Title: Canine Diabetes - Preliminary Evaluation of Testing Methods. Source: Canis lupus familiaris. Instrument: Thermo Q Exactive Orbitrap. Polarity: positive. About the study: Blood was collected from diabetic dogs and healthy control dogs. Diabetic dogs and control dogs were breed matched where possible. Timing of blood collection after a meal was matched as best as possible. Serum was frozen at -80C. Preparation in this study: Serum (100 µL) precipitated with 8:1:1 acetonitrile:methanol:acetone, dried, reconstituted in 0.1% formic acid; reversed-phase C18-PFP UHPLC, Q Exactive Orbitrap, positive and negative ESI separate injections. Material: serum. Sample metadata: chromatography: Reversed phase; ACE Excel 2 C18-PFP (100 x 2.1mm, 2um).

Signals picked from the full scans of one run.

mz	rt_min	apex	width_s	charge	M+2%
556.8584	0.66	2.6e6	1	-	-
624.8458	0.66	2.0e6	1	-	-
692.8336	0.66	1.7e6	1	-	-
352.8963	0.66	7.7e6	1	1	33
284.9092	0.66	6.7e6	1	1	30
478.8424	0.66	1.9e6	1	-	-
216.9222	0.67	5.8e7	2	1	32
191.0762	0.67	7.9e6	2	1	-
342.8676	0.67	5.4e6	2	1	66
410.8549	0.67	3.7e6	1	1	66
468.8137	0.67	1.7e6	2	1	98
400.8262	0.67	3.0e6	2	1	93
169.0943	0.67	2.5e6	5	1	-
82.9448	0.68	1.4e7	3	-	-
148.9350	0.68	8.9e6	2	-	-
274.8804	0.68	7.3e6	2	1	63
150.9320	0.68	3.0e6	2	-	-
460.7818	0.68	1.8e6	2	-	-
458.7848	0.68	1.5e6	2	-	-
80.9478	0.68	3.9e7	2	-	-
206.8934	0.68	2.2e7	2	1	63
138.9062	0.68	1.1e7	2	-	-
264.8517	0.68	8.3e6	2	1	93
140.9032	0.68	7.8e6	2	-	-
332.8388	0.68	4.0e6	2	1	96
324.8071	0.68	3.5e6	2	-	-
392.7943	0.68	3.5e6	2	1	50
322.8101	0.68	2.8e6	2	-	-
390.7973	0.68	2.7e6	2	1	-
268.8457	0.68	2.4e6	2	-	-
210.8874	0.68	2.2e6	2	-	-
382.7656	0.68	2.1e6	2	-	-
450.7531	0.68	1.8e6	2	-	-
326.8041	0.68	1.8e6	2	-	-
384.7626	0.68	1.4e6	2	-	-
96.9216	0.69	6.3e6	2	-	-
216.0142	0.69	1.8e6	1	-	-
219.0821	0.69	2.0e7	1	1	-
200.0402	0.69	7.2e6	1	1	-
232.8959	0.69	5.8e6	2	-	-
235.0560	0.69	4.5e6	1	1	6
222.8671	0.69	3.7e6	2	-	-
224.8643	0.69	2.8e6	2	-	-
98.9187	0.69	2.3e6	2	-	-
234.8930	0.69	2.2e6	2	-	-
112.8955	0.69	1.8e6	2	-	-
287.0694	0.69	1.6e6	1	-	-
197.1005	0.69	3.1e7	1	1	1
213.0743	0.69	4.0e6	1	-	-
219.0259	0.70	3.6e7	2	1	6
256.8198	0.70	8.7e6	1	-	-
254.8228	0.70	7.3e6	1	-	-
196.8647	0.70	6.7e6	2	-	-
198.8617	0.70	6.6e6	2	-	-
110.0711	0.70	5.5e6	1	-	-
147.1124	0.70	4.5e6	1	1	-
258.8169	0.70	4.2e6	1	-	-
314.7783	0.70	2.8e6	1	-	-
372.7369	0.70	2.7e6	1	-	-
374.7336	0.70	2.0e6	1	-	-
225.0335	0.70	1.9e6	2	-	-
316.7752	0.70	1.9e6	1	-	-
312.7810	0.70	1.8e6	1	-	-
200.8587	0.70	1.8e6	2	-	-
272.7938	0.70	1.6e6	2	-	-
432.6923	0.70	1.6e6	1	-	-
175.1185	0.70	1.1e8	1	1	1
156.0764	0.70	7.7e7	1	1	-
178.0581	0.70	2.0e7	1	1	-
155.0424	0.70	3.4e6	1	-	-
187.1185	0.70	3.1e6	1	-	-
194.0322	0.70	2.8e6	1	-	-
161.1279	0.70	2.6e6	1	-	-
106.0497	0.70	2.4e6	1	-	-
191.1382	0.70	1.5e6	1	-	-
261.0103	0.70	9.1e6	1	1	34
318.9686	0.70	6.3e6	1	1	68
142.0473	0.70	3.1e6	1	-	-
376.9271	0.70	2.6e6	1	-	-
164.0291	0.70	2.5e6	1	-	-
378.9242	0.70	2.1e6	1	-	-
208.0476	0.70	2.0e6	1	-	-
191.0398	0.71	6.4e6	1	-	-
203.0520	0.71	6.7e8	2	1	1
148.0035	0.71	8.7e6	2	1	4
133.0605	0.71	2.9e6	2	-	-
192.0738	0.71	4.2e7	1	1	-
383.1147	0.71	2.7e7	2	1	4
189.1592	0.71	2.1e7	2	1	-
126.0217	0.71	1.5e7	1	1	5
249.0949	0.72	1.1e7	1	1	-
170.0919	0.72	1.6e8	2	1	-
169.0580	0.72	1.6e8	2	1	1
90.0549	0.72	1.3e7	2	1	-
151.0474	0.72	8.3e6	2	1	-
152.0315	0.72	7.5e6	2	1	-
185.0318	0.72	7.2e6	2	1	7
114.0604	0.72	6.5e6	1	-	-
124.0867	0.72	3.7e6	1	1	-
180.0861	0.72	3.6e6	3	-	-
131.0529	0.72	2.5e6	2	-	-
270.1172	0.72	2.4e6	2	1	-
148.0731	0.72	1.6e6	2	-	-
171.0888	0.72	1.5e6	2	-	-
325.1118	0.72	1.3e7	2	1	3
198.0968	0.72	1.2e7	4	1	-
102.0548	0.72	4.7e6	2	1	-
83.0603	0.72	2.0e6	3	1	-
84.0441	0.72	1.5e6	2	-	-
147.0761	0.73	2.0e8	2	1	1
120.0653	0.73	7.3e7	2	1	-
227.1131	0.73	2.7e7	1	1	1
145.0493	0.73	1.5e7	2	1	-
127.0387	0.73	1.2e7	2	1	-
85.0283	0.73	1.0e7	2	1	-
97.0283	0.73	7.3e6	2	1	-
163.0597	0.73	6.8e6	2	1	-
144.0653	0.73	4.8e6	2	1	-
74.0600	0.73	2.0e6	2	1	-
109.0282	0.73	2.0e6	2	-	-
152.0372	0.73	1.6e6	2	-	-
130.0496	0.73	4.6e7	2	-	-
117.0544	0.73	2.8e6	3	1	-
132.0653	0.73	2.7e6	2	-	-
391.1005	0.73	6.6e6	2	1	4
174.0190	0.73	3.8e6	2	1	4
390.1043	0.73	1.6e6	2	-	-
280.0911	0.74	1.5e7	2	1	1
241.1024	0.74	4.8e6	2	1	1
223.0917	0.74	4.7e6	2	1	1
218.1493	0.74	2.7e6	2	1	-
241.1286	0.75	2.5e7	2	1	1
258.1092	0.75	1.4e7	2	1	1
198.1231	0.75	7.3e7	1	1	1
189.1341	0.75	1.2e7	2	1	5
148.0424	0.75	4.2e6	2	1	4
154.1335	0.75	2.6e6	2	1	-
121.0718	0.75	4.5e7	2	1	-
188.0347	0.75	4.1e7	1	1	4
233.1489	0.75	1.9e6	2	1	-
198.0848	0.76	1.3e7	2	1	1
120.0764	0.76	4.9e6	3	-	-
220.1049	0.76	3.9e6	2	1	-
204.0084	0.76	2.3e6	1	1	9
150.1121	0.76	2.2e6	1	1	-
148.0600	0.76	1.6e7	3	-	-
140.0678	0.76	2.2e7	1	1	-
159.1488	0.76	1.6e6	1	1	-
306.2125	0.77	1.9e6	1	-	-
156.0417	0.77	1.4e6	1	-	-
166.0528	0.77	6.8e7	2	1	4
257.1462	0.77	2.2e7	1	1	1
159.0760	0.77	6.7e6	2	1	-
164.0914	0.77	2.7e6	2	1	-
176.1025	0.78	3.5e7	2	1	-
93.0545	0.78	3.0e6	2	1	-
115.0365	0.78	2.0e6	2	-	-
100.0503	0.79	2.8e6	1	-	-
119.0831	0.79	4.9e6	2	-	-
134.0808	0.79	3.3e6	4	-	-
118.0860	0.80	1.5e9	2	1	-
235.1644	0.80	1.0e8	2	1	1
159.0508	0.80	2.1e7	2	1	-
181.0326	0.80	7.5e6	2	1	-
140.0678	0.80	1.4e7	2	1	-
352.2429	0.80	4.2e6	1	1	-
116.0457	0.80	3.9e6	2	-	-
90.5257	0.80	2.0e6	1	-	-
203.1384	0.80	1.5e6	2	-	-
104.0705	0.81	2.2e8	2	1	-
104.1067	0.81	7.7e7	2	1	-
221.1853	0.81	5.2e7	3	1	1
128.5213	0.81	1.5e6	2	-	-
187.0572	0.82	1.8e6	3	1	-
182.0477	0.83	4.5e6	2	1	4
116.0705	0.84	6.6e8	2	1	-
130.0609	0.84	4.9e6	2	1	13
117.0677	0.84	2.3e6	2	-	-
70.0651	0.84	9.0e6	2	1	-
138.0522	0.84	7.7e6	2	1	-
231.1333	0.84	1.5e6	2	1	-
171.0508	0.86	2.2e6	2	1	-
129.0657	0.86	2.2e7	2	1	1
249.1549	0.87	7.8e6	2	1	-
217.1541	0.87	3.6e7	2	1	1
193.1542	0.87	4.6e6	1	1	-
226.1179	0.87	3.2e6	2	-	-
278.0797	0.87	2.5e6	2	1	4
137.0706	0.87	6.6e6	2	1	3
148.0964	0.87	4.3e6	2	1	-
151.1437	0.88	4.3e7	2	1	-
135.0951	0.88	8.5e6	2	1	-
263.1454	0.88	6.4e6	2	1	-
207.1446	0.88	2.8e6	2	1	-
132.0765	0.89	7.8e8	2	1	-
76.0756	0.89	2.0e7	2	1	-
133.0735	0.89	8.1e6	2	1	-
119.0160	0.89	5.8e6	2	1	6
154.0582	0.89	3.9e6	2	1	-
152.0371	0.89	3.5e6	2	1	6
90.0549	0.89	1.7e6	2	-	-
162.0757	0.89	3.3e6	2	1	-
136.0423	0.89	2.4e6	2	-	-
189.1340	0.91	5.2e6	2	1	-
227.1243	0.91	1.1e7	1	1	-
115.0631	0.91	3.9e6	2	-	-
114.0660	0.91	3.1e8	2	1	-
136.0477	0.91	2.9e6	2	1	17
190.1180	0.92	1.1e7	3	1	1
162.1120	0.93	4.2e8	2	1	1
323.2166	0.93	6.3e6	2	1	2
176.0913	0.93	1.9e6	3	1	-
184.0938	0.93	1.8e6	3	1	-
146.0809	0.94	6.8e6	2	1	-
83.0603	0.94	1.7e6	16	-	-
157.0606	0.95	1.6e6	2	1	3
196.0633	0.95	7.8e6	2	1	5
175.1073	0.96	1.4e8	2	1	1
112.0755	0.96	2.2e6	2	1	-
197.0891	0.96	2.3e6	2	-	-
182.9847	0.96	2.6e6	15	-	-
99.5310	0.97	4.8e6	13	-	-
159.9689	0.97	3.1e6	15	-	-
132.1017	0.97	2.3e6	2	1	-
148.0965	0.98	7.6e6	3	1	1
203.1497	0.99	1.5e7	2	1	1
103.0389	0.99	1.5e6	3	1	-
120.0654	1.00	1.5e7	2	1	1
144.1016	1.01	1.1e7	3	1	-
88.0231	1.02	2.1e6	11	-	-
143.9965	1.02	1.9e6	16	-	-
132.1017	1.04	6.8e6	2	1	-
189.1229	1.04	1.6e6	2	-	-
128.0704	1.04	1.4e6	2	1	-
141.0656	1.06	6.6e6	2	1	3
226.1177	1.07	1.3e7	2	1	1
190.1067	1.07	4.5e6	2	1	-
198.0867	1.07	2.5e6	2	1	-
298.1312	1.09	1.7e6	1	1	-
181.0521	1.09	1.5e6	2	-	-
203.0340	1.09	1.4e6	2	-	-
119.0831	1.09	6.6e6	3	-	-
245.1600	1.09	4.6e6	2	-	-
118.0860	1.10	2.0e9	3	1	-
72.0807	1.10	1.4e8	3	1	-
140.0678	1.10	1.4e7	3	1	-
390.1895	1.10	2.0e6	2	-	-
235.1645	1.10	1.7e6	2	1	-
240.1336	1.11	1.5e6	3	-	-
217.1176	1.12	2.1e7	2	1	1
239.0995	1.13	3.2e6	2	1	-
109.5205	1.13	1.8e6	2	-	-
160.0964	1.14	2.1e7	2	1	1
102.0548	1.14	2.1e6	2	1	-
132.0653	1.14	1.8e6	2	1	-
171.0759	1.15	5.0e6	2	1	-
173.0416	1.17	1.9e6	2	1	-
140.0316	1.19	1.5e6	2	1	-
118.0499	1.19	3.6e6	2	1	-
148.0965	1.19	4.8e7	2	1	1
130.5255	1.19	3.7e6	3	-	-
106.0230	1.19	2.2e6	3	-	-
74.0235	1.19	1.6e6	2	-	-
130.0861	1.20	2.4e7	2	1	-
119.0175	1.20	5.7e6	3	1	3
149.0811	1.20	4.8e6	1	-	-
174.9910	1.20	4.4e6	3	-	-
103.5203	1.20	4.6e6	3	-	-
128.0229	1.20	2.7e6	3	1	3
236.0944	1.20	2.6e6	2	1	4
155.0423	1.20	2.2e6	2	-	-
205.0282	1.20	1.7e6	3	1	-
133.0605	1.20	9.1e6	2	1	1
115.0284	1.20	9.0e6	3	1	-
115.0500	1.20	3.2e6	2	1	-
280.1382	1.21	1.3e7	1	1	2
193.0015	1.21	1.7e6	3	-	-
262.1276	1.21	1.6e6	1	1	-
146.1173	1.21	6.3e7	2	1	-
180.0684	1.24	2.3e6	2	1	4
189.1228	1.24	7.1e6	2	1	1
189.0865	1.26	4.0e6	2	1	1
180.0685	1.30	2.5e6	2	1	5
120.0604	1.30	2.5e6	3	-	-
182.9848	1.31	2.7e6	49	-	-
102.0338	1.31	1.7e6	9	-	-
90.5258	1.32	9.4e6	44	-	-
148.0426	1.37	2.7e6	4	1	-
150.0580	1.37	1.5e8	3	1	5
79.0179	1.37	3.1e6	45	-	-
172.0399	1.37	1.7e6	2	1	-
133.0315	1.38	1.6e7	3	1	4
141.9584	1.38	5.7e6	50	1	3
104.0527	1.38	5.7e6	3	1	5
125.9861	1.38	3.8e6	51	1	1
166.0529	1.38	3.2e6	6	-	-
267.0579	1.38	1.9e6	2	1	-
245.0760	1.40	2.7e6	3	1	-
208.0938	1.40	2.1e6	3	1	-
186.1120	1.42	2.2e7	4	1	1
128.0704	1.42	3.0e6	4	-	-
88.0231	1.49	2.5e6	44	-	-
99.5311	1.51	5.4e6	44	-	-
130.0973	1.51	2.7e6	3	1	-
274.1025	1.52	6.5e7	3	1	2
142.0608	1.52	1.7e7	3	1	-
547.1984	1.52	3.6e6	3	1	6
244.0921	1.54	3.2e6	3	1	1
149.0813	1.54	3.2e6	4	1	-
123.0551	1.55	1.7e7	3	1	-
112.0504	1.55	2.0e6	3	1	-
143.9966	1.56	2.1e6	49	-	-
146.0921	1.56	2.7e6	3	1	-
174.1121	1.56	1.0e7	4	1	1
116.0705	1.57	1.5e6	4	1	-
159.9688	1.68	3.2e6	49	-	-
148.0965	1.75	2.2e6	3	1	-
134.5336	1.76	1.9e6	4	-	-
130.0497	1.76	2.9e7	3	1	1
169.0353	1.76	7.8e6	3	1	1
152.0315	1.76	2.0e6	3	1	-
168.0652	1.84	2.3e6	3	1	-
132.0653	1.85	1.9e6	8	-	-
102.9702	1.89	1.5e6	43	-	-
139.0500	1.91	3.2e6	2	1	-
155.0812	1.95	6.1e6	3	1	-
100.5151	1.95	2.0e6	6	-	-
295.0655	1.95	2.2e6	3	1	-
137.0456	1.96	3.4e7	3	1	-
159.0274	1.96	4.1e6	4	1	2
121.0283	1.96	3.0e6	6	-	-
182.1033	1.96	2.0e6	5	1	-
109.5204	1.96	5.6e6	6	-	-
131.0176	1.97	1.8e7	4	1	1
103.0389	1.97	1.8e7	4	1	1
125.0208	1.97	9.1e6	5	1	1
197.9843	1.97	5.6e6	5	1	-
122.0122	1.97	2.9e6	4	1	2
243.0169	1.97	2.6e6	4	1	-
147.0025	1.97	2.4e6	5	1	-
140.0227	1.97	1.9e6	3	1	-
229.0281	1.97	1.7e6	4	1	-
173.0280	1.98	5.3e6	3	2	-
131.5192	1.98	1.7e6	4	-	-
115.0066	1.98	2.4e6	5	-	-
186.9909	1.98	1.5e6	6	-	-
142.5255	1.98	1.4e6	4	-	-
131.0813	2.01	1.2e7	4	1	1
153.0631	2.02	2.3e6	4	1	-
132.0254	2.03	2.6e6	2	-	-
113.0309	2.04	2.0e6	3	-	-
122.0362	2.04	1.5e6	3	-	-
189.0066	2.04	2.2e6	7	-	-
110.5282	2.05	1.6e6	5	-	-
204.9789	2.06	3.2e6	6	-	-
258.1078	2.06	1.3e7	2	1	2
515.2088	2.06	2.2e6	2	1	-
142.0609	2.06	1.5e7	2	1	-
293.0535	2.07	2.8e6	4	1	2
133.0331	2.07	2.7e7	4	1	2
176.0514	2.07	2.7e7	3	2	-
247.0482	2.07	3.3e6	4	1	-
167.0462	2.07	2.8e6	4	2	-
351.0952	2.07	2.8e6	4	1	-
133.5347	2.07	2.5e6	4	-	-
253.0655	2.07	1.8e6	4	1	-
233.0593	2.07	1.6e6	4	-	-
105.0545	2.07	2.1e7	3	1	1
127.0364	2.07	9.6e6	4	1	1
124.0279	2.07	7.9e6	4	1	-
149.0182	2.07	2.9e6	4	1	-
87.0440	2.08	7.8e7	4	1	-
263.0205	2.08	3.6e6	4	1	5
144.5411	2.08	2.4e6	5	1	-
112.0504	2.10	6.1e6	2	1	-
228.0971	2.10	2.0e6	2	1	-
250.0791	2.11	2.1e6	2	1	-
160.0963	2.12	2.7e6	4	-	-
154.0834	2.12	1.5e7	5	-	-
86.0963	2.12	9.0e7	5	1	-
132.1017	2.13	1.2e9	5	1	-
263.1958	2.13	1.9e6	3	1	-
133.0990	2.14	5.3e6	4	-	-
134.1052	2.15	3.9e6	6	1	-
220.0995	2.19	5.7e6	6	1	5
130.0500	2.19	3.7e6	6	-	-
125.9861	2.19	3.5e6	8	-	-
102.9701	2.19	1.6e6	8	-	-
90.5258	2.20	7.0e6	8	-	-
79.0178	2.20	3.1e6	9	-	-
99.5311	2.22	3.0e6	7	-	-
101.0233	2.25	2.0e6	3	1	-
128.0454	2.25	1.8e6	4	1	-
113.0309	2.25	2.0e6	8	-	-
133.0332	2.29	1.9e7	4	1	2
176.0514	2.29	1.6e7	4	2	-
144.5411	2.29	1.0e7	4	1	2
142.0385	2.29	5.7e6	4	1	-
189.0066	2.29	5.4e6	6	1	1
204.9789	2.29	2.6e6	5	-	-
